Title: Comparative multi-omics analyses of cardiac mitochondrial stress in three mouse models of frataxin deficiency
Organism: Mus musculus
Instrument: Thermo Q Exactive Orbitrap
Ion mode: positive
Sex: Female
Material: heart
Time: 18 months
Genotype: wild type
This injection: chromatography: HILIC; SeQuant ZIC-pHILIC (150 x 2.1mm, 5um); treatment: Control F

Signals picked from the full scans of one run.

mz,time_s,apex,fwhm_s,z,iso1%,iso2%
249.072,829,1.0e5,15,-,-,-
195.032,829,5.1e4,109,-,-,-
170.081,829,3.7e4,296,-,-,-
170.093,829,3.6e4,52,-,-,-
326.254,829,3.1e4,66,-,-,-
298.187,830,3.5e5,14,-,-,-
205.155,830,1.4e5,20,-,-,-
637.117,830,8.8e4,18,-,-,-
215.223,830,7.3e4,19,-,-,-
735.094,830,7.2e4,17,-,-,-
749.083,830,7.1e4,20,-,-,-
404.026,830,4.8e4,19,-,-,-
175.119,830,4.5e4,44,-,-,-
146.165,830,4.4e4,41,-,-,-
306.093,830,3.9e4,11,-,-,-
686.202,830,3.3e4,297,-,-,-
307.083,831,3.0e5,15,2,25,-
657.124,831,9.2e4,19,-,-,-
651.107,831,8.4e4,17,-,-,-
122.077,831,5.2e4,34,-,-,-
404.175,833,1.3e5,19,1,20,-
133.076,834,4.2e4,173,-,-,-
175.144,835,2.5e5,17,-,-,-
227.223,835,1.8e5,76,-,-,-
180.087,835,5.6e4,44,-,-,-
122.077,835,4.9e4,24,-,-,-
192.050,835,4.7e4,12,-,-,-
213.123,835,3.3e4,15,-,-,-
157.170,836,9.5e4,54,-,-,-
84.057,836,3.1e4,14,-,-,-
182.093,838,3.7e4,321,-,-,-
330.073,838,3.5e4,162,-,-,-
252.181,838,3.4e4,133,-,-,-
556.138,839,6.7e4,13,-,-,-
604.105,840,1.6e5,14,1,28,16
193.132,840,5.8e4,14,-,-,-
210.170,840,5.7e4,356,-,-,-
176.071,840,4.5e4,352,-,-,-
122.078,840,4.0e4,53,-,-,-
212.149,840,4.0e4,306,-,-,-
199.132,840,3.6e4,8,-,-,-
288.228,843,9.7e4,23,-,-,-
297.917,843,4.0e4,34,-,-,-
142.948,844,2.1e5,32,-,-,-
277.103,844,5.8e4,14,-,-,-
74.118,844,4.0e4,13,-,-,-
305.098,845,5.4e4,16,-,-,-
238.038,845,4.8e4,13,-,-,-
240.925,845,4.1e4,29,-,-,-
185.022,845,3.1e4,25,-,-,-
705.031,847,3.7e4,17,-,-,-
327.079,847,3.5e4,13,-,-,-
370.053,847,3.5e4,27,-,-,-
222.112,848,3.2e4,216,-,-,-
689.066,849,2.8e5,17,1,22,-
711.048,849,6.1e4,17,-,-,-
590.090,851,8.5e4,17,-,-,-
74.119,851,6.2e4,12,-,-,-
270.148,852,4.2e4,57,-,-,-
120.102,852,3.5e4,272,-,-,-
333.169,855,9.5e4,49,-,-,-
263.088,855,9.4e4,16,-,-,-
213.121,856,6.3e4,17,-,-,-
242.162,856,4.2e4,19,-,-,-
143.118,857,8.0e4,376,-,-,-
336.140,857,5.2e4,18,-,-,-
203.139,857,4.5e4,13,-,-,-
122.077,857,4.3e4,124,-,-,-
134.045,858,1.4e5,21,-,-,-
128.954,858,3.9e4,36,-,-,-
313.064,860,3.3e5,14,1,9,-
164.930,860,7.9e4,31,-,-,-
262.907,860,7.1e4,30,-,-,-
397.103,860,5.8e4,17,-,-,-
335.046,860,3.6e4,6,-,-,-
433.024,860,3.2e4,6,-,-,-
249.072,862,2.3e5,14,1,12,-
292.086,862,5.9e4,16,-,-,-
271.054,862,5.8e4,12,-,-,-
165.102,862,5.0e4,298,-,-,-
259.961,862,4.9e4,32,-,-,-
746.099,866,2.3e5,17,1,29,-
390.023,866,2.3e5,16,-,-,-
412.005,866,3.4e4,13,-,-,-
768.081,868,4.1e4,18,-,-,-
284.197,868,3.5e4,91,-,-,-
385.068,871,1.5e5,14,-,-,-
332.020,871,4.2e4,13,-,-,-
347.229,871,4.1e4,29,-,-,-
110.071,871,3.6e4,298,-,-,-
316.952,873,4.9e4,20,-,-,-
133.028,873,4.0e4,9,-,-,-
360.013,874,2.6e5,17,-,-,-
183.965,874,1.4e5,20,-,-,-
606.085,874,1.2e5,17,-,-,-
355.057,874,1.1e5,14,-,-,-
260.002,874,9.3e4,20,-,-,-
356.076,874,6.5e4,23,-,-,-
164.921,874,6.3e4,23,-,-,-
137.983,874,5.2e4,13,-,-,-
320.020,874,4.2e4,13,-,-,-
244.024,874,4.0e4,17,-,-,-
262.888,875,6.7e4,17,-,-,-
204.033,875,5.8e4,17,-,-,-
390.080,875,3.3e4,10,-,-,-
257.932,875,3.2e4,8,-,-,-
142.939,877,1.7e5,18,-,-,-
444.032,878,2.7e5,25,1,13,-
689.122,882,6.1e4,16,-,-,-
262.897,882,4.0e4,21,-,-,-
466.014,882,3.9e4,27,-,-,-
133.097,883,4.1e5,24,-,-,-
116.071,883,4.1e5,35,1,6,-
189.135,884,2.5e5,18,-,-,-
158.621,886,2.2e5,20,-,-,-
372.217,886,3.7e4,13,-,-,-
240.925,888,3.8e4,54,-,-,-
327.086,890,3.8e4,12,-,-,-
316.961,890,3.3e4,56,-,-,-
290.207,891,9.3e4,24,-,-,-
203.151,891,7.3e4,24,-,-,-
297.917,891,3.7e4,55,-,-,-
322.993,898,5.7e4,41,-,-,-
341.004,899,5.2e4,31,-,-,-
163.108,899,3.4e4,25,-,-,-
360.069,899,3.3e4,17,-,-,-
246.171,900,5.2e4,22,-,-,-
354.008,900,4.7e4,20,-,-,-
275.025,900,4.2e4,18,-,-,-
215.016,900,4.0e4,17,-,-,-
123.594,900,3.8e4,8,-,-,-
277.014,900,3.8e4,22,-,-,-
246.193,900,3.5e4,17,-,-,-
246.168,900,3.3e4,20,-,-,-
185.021,900,3.2e4,191,-,-,-
384.967,902,5.6e4,38,-,-,-
318.040,902,3.8e4,18,-,-,-
236.998,903,3.4e5,20,1,8,-
316.052,903,1.3e5,20,1,21,-
260.172,903,7.1e4,23,-,-,-
247.179,903,5.8e4,22,-,-,-
297.057,903,5.7e4,18,-,-,-
313.034,903,4.6e4,18,-,-,-
362.985,903,4.4e4,21,-,-,-
369.985,903,3.6e4,18,-,-,-
356.957,903,3.3e4,20,-,-,-
298.996,903,3.3e4,16,-,-,-
223.058,904,6.3e4,280,-,-,-
297.007,904,4.5e4,21,-,-,-
306.076,909,1.0e5,16,-,-,-
268.163,909,8.5e4,26,-,-,-
328.057,909,3.1e4,10,-,-,-
424.102,919,1.4e5,16,-,-,-
304.248,919,3.3e4,239,-,-,-
486.064,920,2.0e5,16,1,17,-
487.214,920,6.1e4,18,-,-,-
584.042,920,3.6e4,12,-,-,-
446.084,920,3.4e4,14,-,-,-
508.046,921,5.2e4,16,-,-,-
166.052,921,4.3e4,79,-,-,-
176.082,922,3.3e4,247,-,-,-
159.611,926,6.3e4,22,-,-,-
325.161,929,1.4e5,21,-,-,-
262.982,929,3.3e4,38,-,-,-
340.020,930,4.5e4,18,-,-,-
147.104,936,3.7e4,21,-,-,-
147.106,938,9.2e4,12,-,-,-
174.124,941,5.8e4,22,-,-,-
313.095,943,4.0e4,25,-,-,-
387.030,943,3.5e4,26,-,-,-
487.109,943,3.5e4,22,-,-,-
99.092,943,3.4e4,37,-,-,-
198.168,943,3.2e4,213,-,-,-
358.201,945,3.8e5,18,1,13,-
147.107,945,1.8e5,10,-,-,-
249.103,945,6.6e4,26,-,-,-
162.066,945,3.2e4,211,-,-,-
189.066,945,3.1e4,250,-,-,-
252.181,945,3.1e4,64,-,-,-
129.102,946,3.3e5,29,1,8,-
84.081,946,2.0e5,29,-,-,-
327.080,946,1.2e5,29,-,-,-
289.054,946,1.0e5,29,-,-,-
413.165,946,9.8e4,17,-,-,-
329.069,946,8.4e4,29,-,-,-
286.108,946,8.2e4,23,-,-,-
293.218,946,8.2e4,16,-,-,-
229.103,946,7.8e4,23,-,-,-
111.092,946,6.5e4,376,-,-,-
139.018,946,6.0e4,272,-,-,-
324.063,946,5.6e4,27,-,-,-
267.072,946,5.0e4,23,-,-,-
180.045,946,5.0e4,264,-,-,-
415.153,946,4.8e4,20,-,-,-
267.113,946,4.6e4,25,-,-,-
513.131,946,4.5e4,18,-,-,-
365.036,946,4.4e4,29,-,-,-
203.223,946,4.4e4,29,-,-,-
231.092,946,4.3e4,21,-,-,-
429.143,946,4.3e4,17,-,-,-
251.085,946,3.8e4,33,-,-,-
315.188,946,3.5e4,20,-,-,-
483.006,946,3.3e4,26,-,-,-
363.047,946,3.2e4,27,-,-,-
509.092,946,3.1e4,16,-,-,-
122.071,946,3.1e4,220,-,-,-
169.095,947,4.4e5,21,-,-,-
191.077,947,3.7e5,23,-,-,-
158.165,947,3.1e5,71,-,-,-
215.223,947,2.8e5,56,1,12,-
128.071,947,1.9e5,417,-,-,-
234.077,947,1.6e5,102,-,-,-
291.113,947,1.6e5,25,-,-,-
245.081,947,7.0e4,26,-,-,-
190.050,947,5.7e4,294,-,-,-
174.113,947,5.7e4,356,-,-,-
331.165,947,5.1e4,20,-,-,-
311.036,947,4.8e4,29,-,-,-
377.198,947,4.5e4,13,-,-,-
340.190,947,4.0e4,16,-,-,-
204.087,947,3.2e4,184,-,-,-
101.107,949,4.7e4,76,-,-,-
147.108,950,1.2e5,10,-,-,-
598.069,953,9.5e4,18,-,-,-
405.010,953,4.2e4,16,-,-,-
234.134,953,4.1e4,321,-,-,-
349.062,953,4.0e4,27,-,-,-
233.175,953,3.4e4,289,-,-,-
192.102,953,3.3e4,226,-,-,-
177.066,954,5.9e4,381,-,-,-
727.147,954,3.7e4,12,-,-,-
143.040,955,4.1e4,121,-,-,-
166.051,958,4.9e4,54,-,-,-
164.107,958,3.5e4,215,-,-,-
124.051,959,3.3e4,294,-,-,-
187.097,962,3.2e4,226,-,-,-
192.066,964,3.9e4,272,-,-,-
167.118,968,4.5e4,302,-,-,-
140.002,971,1.2e5,277,-,-,-
196.097,971,3.8e4,233,-,-,-
175.109,972,8.2e4,16,-,-,-
100.112,974,1.0e5,388,-,-,-
386.207,974,7.4e4,26,-,-,-
179.091,974,4.6e4,38,-,-,-
295.078,975,1.1e5,26,-,-,-
317.060,975,7.9e4,27,-,-,-
319.119,975,6.1e4,27,-,-,-
126.091,975,5.2e4,353,-,-,-
114.111,975,4.2e4,266,-,-,-
75.100,975,3.4e4,296,-,-,-
295.069,975,3.1e4,22,-,-,-
158.093,976,2.2e5,25,-,-,-
219.083,976,1.8e5,25,-,-,-
314.114,976,4.8e4,25,-,-,-
349.231,976,3.9e4,16,-,-,-
357.075,976,3.4e4,23,-,-,-
70.065,976,3.3e4,26,-,-,-
175.129,977,1.0e5,7,-,-,-
175.131,977,4.3e4,27,-,-,-
139.058,977,4.0e4,229,-,-,-
183.077,977,3.3e4,236,-,-,-
371.213,977,3.2e4,10,-,-,-
157.109,977,3.2e4,25,-,-,-
355.086,979,7.9e4,25,-,-,-
208.075,979,3.9e4,262,-,-,-
196.118,979,3.6e4,290,-,-,-
176.117,980,2.7e5,23,-,-,-
182.032,980,9.4e4,266,-,-,-
177.123,980,6.6e4,23,-,-,-
178.050,980,4.6e4,353,-,-,-
180.102,980,4.5e4,354,-,-,-
168.102,980,3.7e4,272,-,-,-
74.071,981,1.1e5,93,-,-,-
145.097,981,6.6e4,353,-,-,-
75.055,981,3.4e4,296,-,-,-
169.134,981,3.1e4,269,-,-,-
130.098,983,1.8e5,27,-,-,-
127.098,983,1.7e5,24,-,-,-
148.078,983,3.1e4,17,-,-,-
166.052,985,3.9e4,34,-,-,-
150.055,988,1.5e5,364,-,-,-
239.128,988,1.2e5,381,-,-,-
184.097,988,3.1e4,229,-,-,-
170.118,989,3.1e4,231,-,-,-
183.113,992,3.4e4,150,-,-,-
189.135,994,1.0e5,29,-,-,-
164.136,994,8.8e4,358,-,-,-
166.052,998,4.8e4,18,-,-,-
228.123,1004,4.2e4,333,-,-,-
222.001,1005,6.9e4,109,-,-,-
240.012,1005,5.9e4,96,-,-,-
281.968,1005,3.3e4,12,-,-,-
241.050,1010,2.7e5,258,-,-,-
183.062,1010,4.7e4,264,-,-,-
186.113,1012,5.0e4,360,-,-,-
100.039,1016,6.8e4,362,-,-,-
153.102,1016,5.8e4,353,-,-,-
151.050,1016,3.7e4,292,-,-,-
152.100,1016,3.5e4,224,-,-,-
88.076,1017,2.2e5,384,-,-,-
200.023,1017,1.4e5,244,-,-,-
109.076,1017,9.9e4,356,-,-,-
169.097,1017,7.6e4,84,-,-,-
153.077,1017,3.2e4,36,-,-,-
293.989,1018,4.6e4,93,-,-,-
140.107,1018,3.3e4,289,-,-,-
136.076,1019,1.1e5,378,-,-,-
163.050,1019,6.2e4,368,-,-,-
198.001,1021,5.4e4,99,-,-,-
259.961,1022,6.3e4,92,-,-,-
133.076,1022,4.8e4,182,-,-,-
161.092,1023,3.1e4,225,-,-,-
225.072,1025,9.4e4,250,-,-,-
94.065,1025,5.5e4,150,-,-,-
216.123,1025,3.1e4,231,-,-,-
74.060,1029,3.4e5,382,-,-,-
275.978,1029,6.8e4,96,-,-,-
146.060,1029,4.8e4,266,-,-,-
120.045,1029,3.2e4,97,-,-,-
456.859,1029,3.2e4,63,-,-,-
136.040,1030,7.1e4,264,-,-,-
166.052,1030,4.4e4,18,-,-,-
108.081,1033,7.2e4,359,-,-,-
124.039,1034,3.7e5,320,-,-,-
124.076,1034,1.4e5,359,-,-,-
172.097,1034,1.2e5,381,-,-,-
164.071,1034,1.0e5,375,-,-,-
122.060,1034,8.3e4,275,-,-,-
134.060,1034,5.4e4,156,-,-,-
126.074,1034,3.4e4,235,-,-,-
96.056,1034,3.3e4,211,-,-,-
112.076,1035,6.8e4,378,-,-,-
135.102,1037,3.2e4,222,-,-,-
154.086,1038,4.8e4,354,-,-,-
339.971,1039,6.9e4,68,-,-,-
199.039,1039,6.4e4,254,-,-,-
233.079,1039,4.2e4,47,-,-,-
222.005,1043,1.4e5,93,-,-,-
162.034,1043,1.0e5,110,-,-,-
150.092,1043,5.8e4,219,-,-,-
178.086,1043,4.4e4,328,-,-,-
163.087,1043,4.3e4,338,-,-,-
166.052,1043,4.2e4,13,-,-,-
338.937,1043,4.1e4,43,-,-,-
393.299,1043,3.8e4,45,-,-,-
112.059,1043,3.6e4,284,-,-,-
148.039,1043,3.3e4,212,-,-,-
149.060,1045,2.1e5,341,-,-,-
204.045,1045,1.1e5,126,-,-,-
374.904,1045,5.7e4,49,-,-,-
245.071,1045,5.1e4,133,-,-,-
215.158,1045,4.6e4,311,-,-,-
296.926,1045,4.1e4,34,-,-,-
454.870,1045,4.0e4,59,-,-,-
148.076,1045,3.6e4,146,-,-,-
164.930,1046,2.5e5,39,-,-,-
264.012,1046,6.6e4,97,-,-,-
185.050,1046,6.4e4,134,-,-,-
217.107,1046,5.4e4,351,-,-,-
247.004,1046,5.3e4,37,-,-,-
170.097,1046,4.8e4,322,-,-,-
96.044,1047,3.2e5,323,-,-,-
90.091,1047,3.1e5,371,-,-,-
105.042,1047,2.5e5,144,-,-,-
168.946,1047,3.9e4,26,-,-,-
203.061,1048,1.7e5,138,-,-,-
307.019,1048,7.5e4,91,-,-,-
262.907,1048,6.4e4,61,-,-,-
260.959,1048,4.2e4,30,-,-,-
377.926,1048,3.1e4,71,-,-,-
142.948,1050,3.0e5,72,-,-,-
182.982,1050,5.1e4,22,-,-,-
206.028,1050,3.9e4,100,-,-,-
186.995,1050,3.8e4,28,-,-,-
304.004,1050,3.8e4,67,-,-,-
107.967,1050,3.1e4,49,-,-,-
